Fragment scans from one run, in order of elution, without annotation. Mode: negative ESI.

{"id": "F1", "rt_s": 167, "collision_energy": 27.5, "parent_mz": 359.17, "mz_array": [151.03, 190.05, 206.97, 316.11, 342.13, 343.16], "intensity_array": [46, 78, 339, 73, 999, 65]}

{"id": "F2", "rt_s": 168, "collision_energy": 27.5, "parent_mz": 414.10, "mz_array": [282.11, 337.48, 338.10, 354.13, 355.15, 396.15, 397.10], "intensity_array": [35, 34, 317, 27, 999, 68, 35]}

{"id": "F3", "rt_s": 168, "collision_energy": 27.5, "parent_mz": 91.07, "mz_array": [58.98, 71.00, 88.99, 90.87], "intensity_array": [39, 67, 45, 999]}

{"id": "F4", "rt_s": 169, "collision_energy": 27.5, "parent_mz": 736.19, "mz_array": [424.44, 496.28, 514.25, 646.20], "intensity_array": [64, 23, 999, 23]}

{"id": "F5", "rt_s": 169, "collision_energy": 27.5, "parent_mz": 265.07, "mz_array": [149.83, 151.91, 160.03, 161.08, 172.00, 173.06, 177.91, 178.97, 189.12, 191.10, 192.93, 193.90, 206.04, 223.06, 224.01, 231.09, 235.04, 237.05, 238.07, 247.19, 250.05, 265.07], "intensity_array": [43, 60, 159, 43, 122, 78, 115, 74, 86, 108, 999, 265, 110, 598, 74, 103, 84, 521, 85, 43, 160, 56]}

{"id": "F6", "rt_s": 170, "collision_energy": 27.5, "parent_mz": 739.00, "mz_array": [514.35, 515.32, 516.24, 606.02, 614.96, 636.95, 646.00, 646.95, 665.58, 666.42, 699.08, 699.78, 708.15, 708.92, 710.31, 711.47, 717.07, 719.23, 720.82, 721.47, 729.95, 730.93], "intensity_array": [158, 268, 63, 21, 23, 56, 101, 27, 49, 55, 255, 40, 999, 130, 135, 50, 112, 30, 541, 535, 629, 29]}

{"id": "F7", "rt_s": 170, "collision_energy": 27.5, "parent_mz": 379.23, "mz_array": [217.06, 218.13, 334.10, 335.13, 361.00, 362.10, 363.05], "intensity_array": [999, 85, 204, 72, 166, 39, 212]}

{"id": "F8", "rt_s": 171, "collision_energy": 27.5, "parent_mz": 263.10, "mz_array": [98.02, 98.86, 99.92, 115.10, 115.99, 116.76, 141.99, 142.94, 177.15, 178.06, 178.89, 188.03, 191.94, 193.14, 206.93, 219.18, 220.29, 221.23, 235.25, 244.30, 245.15, 249.17], "intensity_array": [999, 47, 37, 97, 705, 35, 319, 46, 46, 120, 64, 182, 35, 69, 79, 182, 54, 45, 61, 53, 124, 34]}

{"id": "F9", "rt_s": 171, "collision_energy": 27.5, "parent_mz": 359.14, "mz_array": [151.00, 190.02, 207.01, 314.09, 340.02, 342.10, 343.07], "intensity_array": [120, 259, 948, 41, 22, 999, 35]}

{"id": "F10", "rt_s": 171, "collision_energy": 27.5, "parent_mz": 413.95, "mz_array": [282.17, 337.18, 338.09, 355.03, 395.37, 396.17, 397.09], "intensity_array": [25, 24, 320, 999, 21, 56, 46]}

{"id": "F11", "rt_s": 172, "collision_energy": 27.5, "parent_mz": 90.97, "mz_array": [59.01, 70.95, 89.00, 90.91], "intensity_array": [65, 78, 48, 999]}

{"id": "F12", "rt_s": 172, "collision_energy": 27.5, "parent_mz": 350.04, "mz_array": [306.07], "intensity_array": [999]}

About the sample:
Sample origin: Rattus norvegicus
MS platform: Thermo Q Exactive Orbitrap
Method: negative mode, reversed phase C18-PFP
Material: brain tissue
Run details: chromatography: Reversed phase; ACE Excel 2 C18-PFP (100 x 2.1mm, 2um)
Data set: Cocaine administration and withdrawal
